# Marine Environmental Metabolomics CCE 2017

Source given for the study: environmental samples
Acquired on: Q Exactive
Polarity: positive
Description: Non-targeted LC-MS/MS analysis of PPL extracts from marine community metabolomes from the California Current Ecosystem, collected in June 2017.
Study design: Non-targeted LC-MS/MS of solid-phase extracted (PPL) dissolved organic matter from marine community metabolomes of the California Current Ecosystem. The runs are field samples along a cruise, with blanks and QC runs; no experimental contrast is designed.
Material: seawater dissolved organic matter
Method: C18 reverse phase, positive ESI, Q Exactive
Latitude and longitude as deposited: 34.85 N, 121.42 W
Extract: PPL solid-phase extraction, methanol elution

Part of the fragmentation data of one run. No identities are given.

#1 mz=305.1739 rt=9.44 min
| m/z | rel. int. |
|---|---|
| 121.101 | 130 |
| 151.076 | 117 |
| 157.101 | 151 |
| 159.117 | 119 |
| 171.117 | 555 |
| 185.097 | 119 |
| 185.133 | 408 |
| 199.112 | 174 |
| 199.148 | 110 |
| 213.092 | 117 |
| 213.127 | 284 |
| 227.143 | 145 |
| 245.117 | 151 |
| 245.153 | 295 |
| 259.169 | 155 |
| 273.148 | 217 |
| 287.164 | 221 |
| 305.173 | 999 |

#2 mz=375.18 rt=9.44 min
| m/z | rel. int. |
|---|---|
| 95.086 | 101 |
| 145.101 | 100 |
| 147.081 | 97 |
| 151.112 | 157 |
| 209.133 | 115 |
| 223.112 | 103 |
| 255.138 | 118 |
| 269.153 | 105 |
| 283.133 | 110 |
| 283.166 | 127 |
| 297.148 | 147 |
| 297.185 | 129 |
| 315.158 | 165 |
| 325.181 | 97 |
| 343.153 | 112 |
| 343.191 | 461 |
| 357.168 | 105 |
| 375.178 | 999 |

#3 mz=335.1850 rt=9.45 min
| m/z | rel. int. |
|---|---|
| 107.086 | 271 |
| 109.101 | 275 |
| 119.086 | 270 |
| 157.101 | 258 |
| 159.117 | 263 |
| 201.092 | 253 |
| 201.128 | 271 |
| 215.107 | 257 |
| 215.143 | 269 |
| 229.122 | 265 |
| 243.100 | 260 |
| 243.138 | 399 |
| 257.153 | 358 |
| 275.164 | 396 |
| 289.180 | 274 |
| 303.158 | 369 |
| 317.175 | 271 |
| 335.183 | 999 |

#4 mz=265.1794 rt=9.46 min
| m/z | rel. int. |
|---|---|
| 87.081 | 165 |
| 95.086 | 189 |
| 107.086 | 207 |
| 121.101 | 165 |
| 129.091 | 539 |
| 135.080 | 999 |
| 137.096 | 211 |
| 145.101 | 163 |
| 149.096 | 476 |
| 173.133 | 348 |
| 177.091 | 172 |
| 187.148 | 324 |
| 189.127 | 487 |
| 191.143 | 364 |
| 205.159 | 171 |
| 215.143 | 279 |
| 233.154 | 288 |
| 265.180 | 208 |

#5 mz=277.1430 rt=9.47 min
| m/z | rel. int. |
|---|---|
| 119.086 | 108 |
| 133.101 | 131 |
| 143.086 | 86 |
| 157.101 | 152 |
| 161.096 | 102 |
| 171.117 | 128 |
| 175.112 | 111 |
| 185.096 | 113 |
| 189.128 | 106 |
| 199.111 | 134 |
| 203.107 | 265 |
| 217.123 | 331 |
| 227.107 | 106 |
| 231.138 | 85 |
| 245.117 | 139 |
| 259.133 | 749 |
| 259.169 | 87 |
| 277.143 | 999 |

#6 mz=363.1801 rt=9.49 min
| m/z | rel. int. |
|---|---|
| 145.101 | 188 |
| 187.112 | 218 |
| 197.132 | 215 |
| 215.107 | 214 |
| 225.128 | 196 |
| 229.123 | 183 |
| 243.138 | 270 |
| 257.154 | 233 |
| 271.132 | 205 |
| 271.168 | 204 |
| 285.148 | 305 |
| 285.184 | 193 |
| 303.159 | 197 |
| 313.180 | 192 |
| 331.153 | 265 |
| 331.191 | 233 |
| 345.207 | 215 |
| 363.178 | 999 |

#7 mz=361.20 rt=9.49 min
| m/z | rel. int. |
|---|---|
| 95.085 | 140 |
| 107.086 | 148 |
| 133.102 | 160 |
| 145.101 | 147 |
| 159.117 | 172 |
| 213.127 | 144 |
| 223.112 | 139 |
| 241.123 | 183 |
| 255.138 | 199 |
| 269.153 | 163 |
| 283.168 | 171 |
| 301.143 | 172 |
| 301.179 | 258 |
| 311.163 | 169 |
| 329.138 | 170 |
| 329.175 | 267 |
| 343.191 | 257 |
| 361.200 | 999 |

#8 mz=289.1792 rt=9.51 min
| m/z | rel. int. |
|---|---|
| 85.029 | 23 |
| 109.065 | 55 |
| 137.096 | 71 |
| 149.096 | 22 |
| 151.075 | 999 |
| 173.096 | 24 |
| 175.075 | 245 |
| 205.123 | 36 |
| 229.122 | 27 |
| 231.138 | 276 |
| 271.169 | 31 |
| 289.180 | 180 |

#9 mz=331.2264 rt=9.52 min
| m/z | rel. int. |
|---|---|
| 81.070 | 348 |
| 91.054 | 277 |
| 95.086 | 999 |
| 117.070 | 267 |
| 129.070 | 591 |
| 131.086 | 271 |
| 141.070 | 336 |
| 143.086 | 545 |
| 155.086 | 418 |
| 157.101 | 309 |
| 169.101 | 436 |
| 171.117 | 271 |
| 183.117 | 398 |
| 197.133 | 268 |
| 239.179 | 307 |
| 281.189 | 261 |
| 299.198 | 260 |
| 331.227 | 361 |

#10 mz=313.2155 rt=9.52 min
| m/z | rel. int. |
|---|---|
| 95.086 | 497 |
| 117.070 | 465 |
| 119.086 | 469 |
| 129.070 | 986 |
| 143.086 | 817 |
| 155.086 | 703 |
| 157.101 | 647 |
| 169.101 | 666 |
| 171.117 | 651 |
| 183.117 | 570 |
| 185.133 | 456 |
| 197.096 | 543 |
| 211.112 | 456 |
| 239.180 | 999 |
| 263.180 | 866 |
| 281.164 | 524 |
| 281.190 | 734 |
| 313.216 | 982 |

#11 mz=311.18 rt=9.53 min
| m/z | rel. int. |
|---|---|
| 129.091 | 80 |
| 135.080 | 36 |
| 159.117 | 40 |
| 163.076 | 83 |
| 175.112 | 32 |
| 181.086 | 677 |
| 187.112 | 123 |
| 195.102 | 118 |
| 201.128 | 80 |
| 203.107 | 60 |
| 205.123 | 35 |
| 219.138 | 289 |
| 223.097 | 172 |
| 233.154 | 30 |
| 247.133 | 116 |
| 255.123 | 68 |
| 261.148 | 82 |
| 279.159 | 999 |

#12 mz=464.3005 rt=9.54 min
| m/z | rel. int. |
|---|---|
| 81.070 | 503 |
| 95.085 | 461 |
| 107.086 | 900 |
| 109.101 | 901 |
| 119.086 | 394 |
| 121.101 | 832 |
| 133.101 | 425 |
| 135.081 | 462 |
| 135.117 | 500 |
| 145.101 | 492 |
| 151.112 | 412 |
| 159.117 | 526 |
| 162.076 | 999 |
| 171.117 | 577 |
| 185.133 | 596 |
| 428.281 | 870 |
| 446.289 | 439 |
| 447.348 | 495 |

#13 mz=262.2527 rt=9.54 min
| m/z | rel. int. |
|---|---|
| 81.070 | 205 |
| 83.086 | 64 |
| 84.081 | 105 |
| 93.070 | 152 |
| 95.086 | 304 |
| 105.070 | 129 |
| 107.086 | 320 |
| 109.101 | 130 |
| 119.086 | 267 |
| 121.101 | 225 |
| 124.112 | 103 |
| 133.101 | 102 |
| 135.117 | 85 |
| 149.133 | 118 |
| 163.148 | 68 |
| 244.079 | 107 |
| 245.226 | 169 |
| 262.253 | 999 |

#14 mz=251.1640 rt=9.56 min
| m/z | rel. int. |
|---|---|
| 119.085 | 28 |
| 131.085 | 83 |
| 145.101 | 110 |
| 173.132 | 523 |
| 191.143 | 94 |
| 219.138 | 999 |
| 251.164 | 40 |

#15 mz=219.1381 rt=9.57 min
| m/z | rel. int. |
|---|---|
| 91.054 | 27 |
| 105.070 | 49 |
| 107.086 | 32 |
| 117.070 | 32 |
| 119.086 | 82 |
| 131.086 | 229 |
| 133.101 | 43 |
| 145.101 | 307 |
| 147.117 | 43 |
| 158.109 | 47 |
| 159.081 | 41 |
| 159.117 | 56 |
| 163.075 | 25 |
| 173.133 | 999 |
| 177.091 | 31 |
| 191.143 | 152 |
| 201.128 | 32 |
| 219.138 | 731 |

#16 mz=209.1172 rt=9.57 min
| m/z | rel. int. |
|---|---|
| 93.070 | 33 |
| 107.085 | 46 |
| 121.065 | 27 |
| 121.101 | 26 |
| 125.096 | 32 |
| 135.080 | 47 |
| 145.101 | 23 |
| 149.096 | 75 |
| 153.091 | 115 |
| 162.068 | 28 |
| 163.112 | 49 |
| 191.107 | 999 |
| 209.121 | 149 |

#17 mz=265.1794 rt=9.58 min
| m/z | rel. int. |
|---|---|
| 95.086 | 203 |
| 97.065 | 172 |
| 107.086 | 273 |
| 121.101 | 233 |
| 129.091 | 526 |
| 135.080 | 999 |
| 137.096 | 226 |
| 149.096 | 503 |
| 173.133 | 328 |
| 177.091 | 458 |
| 187.148 | 361 |
| 189.127 | 469 |
| 191.107 | 779 |
| 191.143 | 373 |
| 205.159 | 219 |
| 215.143 | 342 |
| 233.154 | 394 |
| 265.180 | 371 |

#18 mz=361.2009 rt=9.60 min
| m/z | rel. int. |
|---|---|
| 81.070 | 121 |
| 95.086 | 117 |
| 97.065 | 166 |
| 105.070 | 80 |
| 107.086 | 104 |
| 109.101 | 80 |
| 121.101 | 140 |
| 135.117 | 98 |
| 137.096 | 87 |
| 151.075 | 83 |
| 181.086 | 89 |
| 237.221 | 132 |
| 269.154 | 93 |
| 283.169 | 109 |
| 301.179 | 105 |
| 329.175 | 113 |
| 343.191 | 117 |
| 361.201 | 999 |

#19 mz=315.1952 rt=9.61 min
| m/z | rel. int. |
|---|---|
| 81.070 | 130 |
| 107.086 | 160 |
| 121.101 | 165 |
| 133.101 | 182 |
| 135.081 | 138 |
| 137.096 | 148 |
| 149.096 | 125 |
| 157.101 | 134 |
| 171.117 | 162 |
| 195.117 | 126 |
| 199.112 | 163 |
| 213.127 | 135 |
| 237.127 | 126 |
| 241.123 | 123 |
| 255.138 | 182 |
| 255.175 | 165 |
| 297.185 | 269 |
| 315.195 | 999 |

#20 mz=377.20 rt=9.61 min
| m/z | rel. int. |
|---|---|
| 93.070 | 155 |
| 121.101 | 157 |
| 133.101 | 135 |
| 157.101 | 136 |
| 171.117 | 141 |
| 225.128 | 134 |
| 239.144 | 166 |
| 243.138 | 148 |
| 257.154 | 165 |
| 271.169 | 144 |
| 285.148 | 195 |
| 299.164 | 253 |
| 303.158 | 138 |
| 317.175 | 165 |
| 327.158 | 139 |
| 345.169 | 277 |
| 359.184 | 159 |
| 377.195 | 999 |

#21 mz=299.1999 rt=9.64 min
| m/z | rel. int. |
|---|---|
| 81.070 | 466 |
| 91.054 | 169 |
| 95.086 | 197 |
| 107.086 | 219 |
| 117.070 | 169 |
| 125.096 | 228 |
| 129.070 | 304 |
| 143.086 | 261 |
| 145.101 | 165 |
| 155.086 | 182 |
| 157.101 | 198 |
| 169.101 | 197 |
| 171.117 | 176 |
| 175.112 | 155 |
| 183.117 | 162 |
| 239.180 | 263 |
| 281.189 | 160 |
| 299.199 | 999 |

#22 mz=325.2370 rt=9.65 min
| m/z | rel. int. |
|---|---|
| 81.070 | 396 |
| 95.086 | 403 |
| 107.086 | 412 |
| 119.086 | 353 |
| 121.101 | 542 |
| 131.086 | 390 |
| 133.101 | 372 |
| 135.117 | 434 |
| 145.101 | 560 |
| 159.117 | 442 |
| 173.096 | 413 |
| 187.111 | 397 |
| 205.123 | 383 |
| 233.116 | 460 |
| 257.190 | 633 |
| 275.200 | 999 |
| 293.138 | 507 |
| 307.227 | 653 |

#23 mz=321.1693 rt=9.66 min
| m/z | rel. int. |
|---|---|
| 95.085 | 145 |
| 131.085 | 153 |
| 133.101 | 176 |
| 145.101 | 208 |
| 159.117 | 168 |
| 173.096 | 153 |
| 173.133 | 162 |
| 187.112 | 192 |
| 201.127 | 145 |
| 229.123 | 245 |
| 229.158 | 147 |
| 243.139 | 168 |
| 261.147 | 197 |
| 289.144 | 162 |
| 289.180 | 185 |
| 303.158 | 162 |
| 303.195 | 193 |
| 321.168 | 999 |

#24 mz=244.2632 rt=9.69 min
| m/z | rel. int. |
|---|---|
| 83.086 | 105 |
| 97.101 | 87 |
| 111.117 | 22 |
| 226.253 | 999 |
| 244.264 | 155 |

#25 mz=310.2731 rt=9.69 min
| m/z | rel. int. |
|---|---|
| 79.055 | 160 |
| 81.070 | 999 |
| 86.060 | 482 |
| 93.070 | 228 |
| 95.086 | 565 |
| 105.070 | 175 |
| 107.086 | 203 |
| 109.101 | 303 |
| 119.086 | 154 |
| 121.101 | 170 |
| 123.117 | 171 |
| 131.086 | 184 |
| 135.117 | 167 |
| 145.101 | 219 |
| 179.180 | 144 |
| 257.227 | 147 |
| 274.253 | 149 |
| 292.263 | 659 |

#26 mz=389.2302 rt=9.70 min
| m/z | rel. int. |
|---|---|
| 81.070 | 37 |
| 93.070 | 34 |
| 95.086 | 34 |
| 107.086 | 39 |
| 119.085 | 36 |
| 121.101 | 35 |
| 133.101 | 37 |
| 135.080 | 34 |
| 171.117 | 35 |
| 233.114 | 92 |
| 269.154 | 41 |
| 279.138 | 35 |
| 297.148 | 34 |
| 311.163 | 39 |
| 329.175 | 36 |
| 357.169 | 59 |
| 357.207 | 38 |
| 389.231 | 999 |

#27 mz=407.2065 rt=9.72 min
| m/z | rel. int. |
|---|---|
| 95.086 | 160 |
| 107.086 | 193 |
| 109.065 | 165 |
| 133.101 | 178 |
| 135.080 | 155 |
| 171.117 | 166 |
| 173.096 | 162 |
| 183.117 | 173 |
| 213.128 | 164 |
| 237.128 | 155 |
| 269.152 | 176 |
| 297.148 | 207 |
| 301.179 | 154 |
| 315.159 | 163 |
| 347.185 | 180 |
| 357.168 | 185 |
| 375.179 | 187 |
| 407.210 | 999 |

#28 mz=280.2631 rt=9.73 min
| m/z | rel. int. |
|---|---|
| 79.054 | 65 |
| 81.070 | 115 |
| 82.065 | 50 |
| 83.086 | 46 |
| 91.054 | 39 |
| 93.070 | 71 |
| 95.085 | 106 |
| 107.086 | 26 |
| 109.101 | 59 |
| 119.085 | 46 |
| 121.101 | 45 |
| 123.117 | 21 |
| 133.101 | 43 |
| 231.138 | 45 |
| 248.136 | 24 |
| 250.253 | 87 |
| 262.253 | 54 |
| 280.263 | 999 |

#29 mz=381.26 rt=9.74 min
| m/z | rel. int. |
|---|---|
| 93.070 | 65 |
| 105.070 | 69 |
| 107.086 | 90 |
| 109.065 | 80 |
| 119.085 | 80 |
| 129.047 | 105 |
| 133.101 | 81 |
| 145.043 | 172 |
| 157.101 | 66 |
| 171.117 | 67 |
| 173.096 | 81 |
| 229.122 | 107 |
| 271.133 | 70 |
| 289.143 | 77 |
| 345.167 | 79 |
| 345.206 | 64 |
| 349.162 | 66 |
| 381.261 | 999 |

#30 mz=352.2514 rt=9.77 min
| m/z | rel. int. |
|---|---|
| 81.070 | 132 |
| 83.086 | 58 |
| 85.101 | 22 |
| 95.086 | 145 |
| 97.101 | 55 |
| 105.996 | 93 |
| 109.101 | 114 |
| 123.117 | 52 |
| 124.006 | 691 |
| 238.253 | 21 |
| 252.269 | 137 |
| 334.241 | 999 |
| 352.253 | 261 |
